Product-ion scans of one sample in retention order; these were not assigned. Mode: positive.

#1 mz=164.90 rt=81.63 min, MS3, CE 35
strong (>30%): 146.97
medium (5-30%): 146.36 129.00
weak (<5%): 110.99

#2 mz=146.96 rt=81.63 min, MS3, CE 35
strong (>30%): 68.92
medium (5-30%): 129.00 128.30
weak (<5%): 111.15

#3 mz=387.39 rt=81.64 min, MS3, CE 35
strong (>30%): 313.27 267.43 242.86 203.00 201.04 187.28 179.20 173.03 171.18 161.11 159.13 144.89 143.08 121.07
medium (5-30%): 295.36 262.91 249.30 229.20 227.49 214.18 147.04 129.10

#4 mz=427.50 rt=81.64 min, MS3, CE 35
strong (>30%): 409.45
medium (5-30%): 329.16 170.16
weak (<5%): 311.08 276.39 236.47 158.83 158.17 156.17

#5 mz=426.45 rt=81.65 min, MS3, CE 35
strong (>30%): 408.44 328.25 158.07
medium (5-30%): 409.54 310.42
weak (<5%): 380.37 275.18 148.44

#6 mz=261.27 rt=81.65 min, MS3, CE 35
strong (>30%): 243.19
medium (5-30%): 233.22 187.19 173.26 163.06 159.10 149.04 147.08 134.89
weak (<5%): 200.97 177.11 174.90 161.08 153.04 145.11 139.21 137.00 131.06 125.08 121.19

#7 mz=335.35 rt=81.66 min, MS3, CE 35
strong (>30%): 317.32 261.21 243.20
medium (5-30%): 279.28 219.30 201.50 173.13 129.07
weak (<5%): 299.37 289.41 259.19 245.38 235.09 224.94 209.45 203.40 197.17 187.25 159.08 155.05 149.13 147.08

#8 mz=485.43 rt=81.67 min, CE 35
strong (>30%): 426.48
medium (5-30%): 408.36
weak (<5%): 158.03

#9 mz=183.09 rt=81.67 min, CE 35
strong (>30%): 164.92 146.86
medium (5-30%): 128.98

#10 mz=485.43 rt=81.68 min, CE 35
strong (>30%): 427.44 426.43
medium (5-30%): 409.48 408.41
weak (<5%): 467.78 157.99

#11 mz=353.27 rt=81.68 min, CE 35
strong (>30%): 335.31 261.28 243.25
medium (5-30%): 317.33 263.22
weak (<5%): 279.15 245.14 215.27 177.12 173.00 163.04 161.08

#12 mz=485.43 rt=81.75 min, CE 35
strong (>30%): 427.44 426.41
medium (5-30%): 409.48 408.41 158.06
weak (<5%): 468.00 363.56 328.36

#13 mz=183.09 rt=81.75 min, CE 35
strong (>30%): 164.98 146.87
medium (5-30%): 128.96

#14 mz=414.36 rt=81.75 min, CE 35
strong (>30%): 355.28
medium (5-30%): 253.15
weak (<5%): 396.50 271.21 235.12 143.99

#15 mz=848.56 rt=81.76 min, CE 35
strong (>30%): 830.50
medium (5-30%): 829.33 812.51 802.36 795.33 766.36 712.33 592.42 588.57 494.32 454.13 273.79
weak (<5%): 848.76 797.87 732.80 728.02 671.94 656.66 550.35 503.04 369.65 279.50

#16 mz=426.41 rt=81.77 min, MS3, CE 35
strong (>30%): 408.54 157.99
medium (5-30%): 328.17 310.35 125.28
weak (<5%): 380.21 254.23

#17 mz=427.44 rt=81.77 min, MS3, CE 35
strong (>30%): 409.43 158.06
medium (5-30%): 337.41 329.40 328.35 311.55 310.46 159.02
weak (<5%): 391.20 139.21

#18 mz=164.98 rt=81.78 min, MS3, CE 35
strong (>30%): 146.95
medium (5-30%): 145.82 128.91

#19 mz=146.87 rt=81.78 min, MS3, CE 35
strong (>30%): 128.88 111.05 68.87
medium (5-30%): 102.77
weak (<5%): 127.63 70.80

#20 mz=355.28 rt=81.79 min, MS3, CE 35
strong (>30%): 253.15
medium (5-30%): 271.32 153.32
weak (<5%): 122.95

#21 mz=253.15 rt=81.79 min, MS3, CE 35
strong (>30%): 221.21 97.06 82.97

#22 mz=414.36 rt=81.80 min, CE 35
strong (>30%): 355.23
medium (5-30%): 341.14 253.14
weak (<5%): 355.88

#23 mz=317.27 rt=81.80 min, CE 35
strong (>30%): 299.14 281.17
medium (5-30%): 297.69
weak (<5%): 300.66 286.11 261.26 231.90 216.02 197.14 176.28 151.26

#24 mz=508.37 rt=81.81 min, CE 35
strong (>30%): 490.46 240.18 180.96
medium (5-30%): 489.52 480.92 479.64 403.51 397.77 354.44 311.47 256.85 241.01 184.07 170.11
weak (<5%): 491.44 478.51 462.15 449.13 323.12 283.32 264.94 226.83

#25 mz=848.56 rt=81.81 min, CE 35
strong (>30%): 830.82 830.12
medium (5-30%): 792.52 787.32 776.55 690.60 672.51
weak (<5%): 812.67 781.75

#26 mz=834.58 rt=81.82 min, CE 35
strong (>30%): 816.45 798.57 716.52 676.38
medium (5-30%): 815.52 780.20 775.41 502.44
weak (<5%): 817.05 788.07 781.04 693.38

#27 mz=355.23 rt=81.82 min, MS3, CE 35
strong (>30%): 253.14
medium (5-30%): 235.05
weak (<5%): 123.04

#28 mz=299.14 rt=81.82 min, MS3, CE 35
strong (>30%): 281.20

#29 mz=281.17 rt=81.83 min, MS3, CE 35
strong (>30%): 263.30
medium (5-30%): 245.45 207.02 198.72 197.31 163.53 138.97
weak (<5%): 193.21

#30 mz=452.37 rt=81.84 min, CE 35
strong (>30%): 323.18 292.19 291.20 273.23 269.08 255.08 193.24 189.08 165.12 157.08 136.76
medium (5-30%): 398.98 297.31 283.08 280.88 249.30 203.29 175.29 166.92 160.92 144.21 132.94

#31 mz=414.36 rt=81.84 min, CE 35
strong (>30%): 355.26 253.16
weak (<5%): 165.21 144.05

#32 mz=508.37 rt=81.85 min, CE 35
strong (>30%): 476.44 463.92 449.64 448.40 240.25 184.09 180.89
medium (5-30%): 491.08 490.15 489.01 462.30 416.40 399.93 395.53 393.38 354.20 267.34 149.10

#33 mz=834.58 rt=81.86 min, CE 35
strong (>30%): 816.50 798.57 716.51 676.53
medium (5-30%): 815.53 780.51 693.51
weak (<5%): 672.43 498.58 355.12

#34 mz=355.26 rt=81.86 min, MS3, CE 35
strong (>30%): 336.87 253.17
medium (5-30%): 152.74 109.26

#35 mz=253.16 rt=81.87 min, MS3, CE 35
strong (>30%): 123.01

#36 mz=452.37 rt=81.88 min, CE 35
strong (>30%): 291.27 273.24 255.26 189.20 175.17 147.00
medium (5-30%): 435.02 434.10 373.10 309.21 294.68 282.95 241.16 235.22 203.15 193.38 191.13 177.18 169.20 166.95 161.04 135.25

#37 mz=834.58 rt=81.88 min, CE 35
strong (>30%): 816.54 798.58 716.47 676.50
medium (5-30%): 780.51 736.20 693.48 651.83 589.97
weak (<5%): 790.77 715.40 262.26

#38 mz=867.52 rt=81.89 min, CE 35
strong (>30%): 808.09 371.41

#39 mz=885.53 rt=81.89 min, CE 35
strong (>30%): 870.67 825.39 824.35 787.23 652.70 600.16
medium (5-30%): 845.96 736.79 569.29 541.44 441.62 311.00

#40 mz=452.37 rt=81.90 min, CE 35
strong (>30%): 434.12 311.31 297.24 291.34 283.05 281.30 273.37 235.18 221.15 217.31 203.26 191.29 189.05 177.10 175.23 137.02
medium (5-30%): 442.82 225.07 207.01 162.94 151.12 147.07

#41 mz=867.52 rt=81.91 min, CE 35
strong (>30%): 849.96 835.78 808.39 795.26 793.87 769.76 739.65 708.97 705.05 692.41 637.94 606.73 537.42 535.21 523.04 494.25 283.34 231.21
medium (5-30%): 854.83 848.51 832.47 749.37

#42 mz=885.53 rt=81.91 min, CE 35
strong (>30%): 472.37 453.28
medium (5-30%): 849.52 842.31 821.44 703.56 625.48 605.52 589.72 540.73 391.59 383.15 336.32

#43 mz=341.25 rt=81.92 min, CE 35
strong (>30%): 323.26
medium (5-30%): 247.20
weak (<5%): 305.31 174.88

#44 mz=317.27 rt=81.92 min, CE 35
strong (>30%): 299.94 282.21
medium (5-30%): 308.61 301.00 251.15 209.11 159.02
weak (<5%): 286.80 276.43 232.91 231.98 227.08 225.92 185.03 150.75 140.32 113.15

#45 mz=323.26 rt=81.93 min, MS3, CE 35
strong (>30%): 305.38
medium (5-30%): 295.36 286.92 281.31 277.05 249.05 247.33 245.25 239.23 211.08 202.84 184.90 183.06 175.20 171.01 167.92 158.95 144.77 129.08
weak (<5%): 265.21 253.21 209.06

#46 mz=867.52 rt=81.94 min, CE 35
strong (>30%): 849.80 805.70 638.61
medium (5-30%): 867.75 855.09 848.53 813.29 810.03 803.28 706.75 697.27 610.72 589.25 555.19 554.35 537.44 529.16 501.45 477.52 432.32 431.64 292.66

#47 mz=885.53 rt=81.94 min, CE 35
strong (>30%): 857.34 826.72 821.29 679.59 642.82 625.16 506.27 342.49
medium (5-30%): 867.31 641.62 475.37 389.23

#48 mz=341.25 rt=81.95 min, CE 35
strong (>30%): 323.26
medium (5-30%): 247.17
weak (<5%): 305.35 187.12

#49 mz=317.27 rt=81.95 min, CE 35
strong (>30%): 300.16 282.24
medium (5-30%): 300.93 287.13 272.30 269.97 268.98 264.41 262.20 261.23 251.32 211.31 192.07 172.98 169.03 168.34
weak (<5%): 310.59 239.27 183.21 182.28 133.22 94.91

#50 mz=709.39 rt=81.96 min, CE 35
strong (>30%): 471.14 453.20 435.43 397.33 299.17
medium (5-30%): 699.59 691.39 672.72 551.35 537.41 519.59 467.34 427.80 373.74 339.27 334.09 229.41 211.25
weak (<5%): 659.23 643.77 611.25 313.31

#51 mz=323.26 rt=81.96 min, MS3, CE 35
strong (>30%): 305.20 247.19 183.08
medium (5-30%): 295.46 287.18 279.22 267.29 259.32 253.25 245.26 227.15 223.14 209.02 197.17 169.10 153.12 149.15 135.01 133.22 123.21 121.07 106.96

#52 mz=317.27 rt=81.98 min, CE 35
strong (>30%): 300.01 282.30
medium (5-30%): 297.60 289.18 269.02 197.43
weak (<5%): 272.27 247.12 246.13 228.38 203.31 198.95 147.57

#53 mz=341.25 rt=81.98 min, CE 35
strong (>30%): 323.33
weak (<5%): 341.22 305.39 247.28 217.14 149.05

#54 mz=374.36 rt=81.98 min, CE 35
strong (>30%): 356.38 326.43
weak (<5%): 357.54 338.38 330.43 312.42 294.32 121.94

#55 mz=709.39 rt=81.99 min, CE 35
strong (>30%): 691.56 690.50 471.04 453.33 397.24 299.17
medium (5-30%): 673.55 630.82 627.55 625.60 611.37 467.44 449.36 380.98 378.87 357.39 339.28 309.29 307.27
weak (<5%): 637.10 635.75 617.29

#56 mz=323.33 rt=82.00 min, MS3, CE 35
strong (>30%): 305.28
medium (5-30%): 290.86 287.25 277.39 259.59 253.36 247.37 241.27 220.84 219.44 211.25 205.46 202.03 183.05 171.07 169.15 157.07 153.14 135.21
weak (<5%): 295.35 234.99 181.31

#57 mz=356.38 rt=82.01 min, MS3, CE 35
strong (>30%): 338.49
medium (5-30%): 296.30 232.46
weak (<5%): 312.48 310.34 238.35

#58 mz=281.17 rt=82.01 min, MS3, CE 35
strong (>30%): 263.26 245.28
medium (5-30%): 272.80 254.03 253.19 239.14 220.98 211.06 199.00 183.08 181.07 179.10 170.98 161.22 148.96 135.05 110.69
weak (<5%): 207.28 188.98 165.10 141.05 116.94

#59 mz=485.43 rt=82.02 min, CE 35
strong (>30%): 426.41
medium (5-30%): 408.39
weak (<5%): 467.50 158.15

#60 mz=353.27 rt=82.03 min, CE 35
strong (>30%): 335.39 261.31
medium (5-30%): 263.33 243.27
weak (<5%): 334.75 317.30 245.28 233.13 187.12 163.03

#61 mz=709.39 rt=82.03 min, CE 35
strong (>30%): 691.61 471.25 467.35 453.12 397.08 299.27
medium (5-30%): 690.88 690.19 673.59 620.01 611.54 550.81 449.56 435.24 415.14 384.09 379.03 355.19 350.10 337.36 313.48 307.24

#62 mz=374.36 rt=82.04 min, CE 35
strong (>30%): 356.41 326.45
medium (5-30%): 338.38

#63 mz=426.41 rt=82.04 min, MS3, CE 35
strong (>30%): 408.33 157.97
medium (5-30%): 328.31 310.36
weak (<5%): 390.73 362.45 293.02

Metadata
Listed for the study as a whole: food metagenome, blank sample
Mass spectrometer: LTQ-FT (Thermo Fisher Scientific)
Sample: food: Pork hum; organism: food metagenome
Dataset: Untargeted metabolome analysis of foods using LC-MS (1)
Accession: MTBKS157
